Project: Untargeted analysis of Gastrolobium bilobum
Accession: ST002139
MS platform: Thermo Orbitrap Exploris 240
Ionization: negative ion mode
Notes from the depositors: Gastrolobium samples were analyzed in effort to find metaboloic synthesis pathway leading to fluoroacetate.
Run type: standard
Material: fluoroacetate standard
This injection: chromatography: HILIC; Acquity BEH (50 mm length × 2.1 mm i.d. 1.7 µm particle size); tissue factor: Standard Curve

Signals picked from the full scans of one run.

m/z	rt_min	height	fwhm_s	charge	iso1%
545.2991	0.16	2.9e5	1	1	31
365.2156	0.16	1.0e7	1	1	24
112.9856	0.16	4.5e6	3	1	2
381.2106	0.16	2.9e6	1	1	21
603.3771	0.16	1.5e6	1	1	36
583.3861	0.16	1.3e6	1	1	38
259.9549	0.16	3.8e5	1	-	-
495.3693	0.16	2.9e5	1	1	29
567.3910	0.16	5.2e6	1	1	36
239.1289	0.16	2.2e6	1	1	14
382.3326	0.16	5.4e5	1	-	-
311.2017	0.16	3.6e5	1	-	-
195.1390	0.16	3.5e5	1	1	17
556.4583	0.16	3.4e5	1	1	43
491.2698	0.16	3.3e5	1	-	-
564.3442	0.16	3.1e5	1	1	36
346.1772	0.16	3.0e5	1	1	25
242.1762	0.17	1.8e6	1	1	13
101.9337	0.17	1.6e6	2	-	-
580.3392	0.17	6.2e5	1	1	37
311.1687	0.17	6.0e5	1	-	-
269.1395	0.17	4.7e5	1	-	-
102.9320	0.17	4.4e5	3	-	-
223.1340	0.17	3.7e5	1	-	-
117.9287	0.17	3.6e5	2	-	-
297.1531	0.17	3.3e5	1	-	-
395.2440	0.17	3.1e5	1	1	26
530.0855	0.17	3.0e5	1	-	-
547.0160	0.17	5.1e6	1	1	24
545.0181	0.17	2.7e6	1	1	24
383.2264	0.17	2.4e6	1	1	23
98.9391	0.17	7.5e5	2	-	-
536.9871	0.17	5.4e5	1	1	28
383.1904	0.17	4.7e5	1	1	27
410.2914	0.17	4.3e5	1	-	-
473.2829	0.17	4.3e5	1	1	41
233.1586	0.17	4.1e5	1	-	-
355.1584	0.17	3.2e5	1	1	32
99.9258	0.17	2.9e5	3	-	-
116.9285	0.17	2.7e6	2	-	-
145.9236	0.17	1.4e6	2	-	-
443.3127	0.17	1.0e6	1	1	25
395.2916	0.17	4.8e5	1	1	26
683.2621	0.17	3.7e5	1	1	46
61.9884	0.17	1.7e7	1	-	-
414.3226	0.17	3.6e6	1	-	-
404.2938	0.17	9.6e5	1	1	25
397.3072	0.17	9.5e5	1	1	25
398.3277	0.17	6.5e5	1	-	-
433.2842	0.17	3.8e5	1	1	26
427.2814	0.17	3.8e5	1	1	31
91.0036	0.18	3.1e7	1	-	-
431.3119	0.18	1.3e6	1	1	28
430.3176	0.18	1.2e6	2	-	-
460.3029	0.18	8.7e5	1	1	27
388.2988	0.18	7.4e5	1	1	24
132.8679	0.18	3.8e5	2	-	-
428.3018	0.18	1.9e6	1	-	-
418.2733	0.18	4.2e5	1	1	37
118.9242	0.18	3.0e5	4	-	-
445.2920	0.18	1.1e6	1	1	23
412.3069	0.18	1.0e6	1	1	24
429.2963	0.18	7.7e5	1	1	19
138.0197	0.18	3.7e5	1	-	-
187.9418	0.18	5.3e5	5	-	-
501.2689	0.18	4.7e5	1	1	30
321.2106	0.18	3.0e5	1	-	-
367.2313	0.19	4.8e6	1	1	23
431.1845	0.19	3.6e6	1	1	22
448.1750	0.19	1.6e6	1	1	18
193.0870	0.19	1.2e6	1	1	12
430.2270	0.19	6.9e5	1	1	19
421.1564	0.19	5.5e5	1	1	19
325.1844	0.19	5.4e5	1	1	22
232.9315	0.19	4.8e5	5	1	18
309.1717	0.19	3.5e5	1	1	19
418.2196	0.19	3.4e5	1	-	-
293.1766	0.19	1.7e6	1	1	15
446.3125	0.19	7.5e5	1	-	-
274.1773	0.19	6.1e5	1	1	13
416.3384	0.19	5.5e5	1	-	-
432.3334	0.19	5.1e5	1	-	-
449.3237	0.19	4.3e5	1	1	25
433.3277	0.19	3.9e5	1	1	24
183.0047	0.19	3.9e5	1	-	-
200.1041	0.19	3.2e5	1	-	-
265.1479	0.19	9.1e5	1	1	14
320.1827	0.19	5.7e5	1	1	15
476.2978	0.19	5.6e5	1	1	31
165.0557	0.19	4.5e5	1	-	-
337.1731	0.19	3.1e5	1	-	-
173.0931	0.19	2.0e6	1	1	8
463.3025	0.19	6.7e5	1	1	27
447.3072	0.19	6.6e5	2	1	25
219.0986	0.19	5.8e5	1	-	-
99.0200	0.19	3.0e5	1	-	-
91.0036	0.20	3.2e7	2	-	-
339.2653	0.20	1.3e7	1	1	21
402.2610	0.20	4.5e6	1	1	21
375.2421	0.20	8.3e5	1	1	19
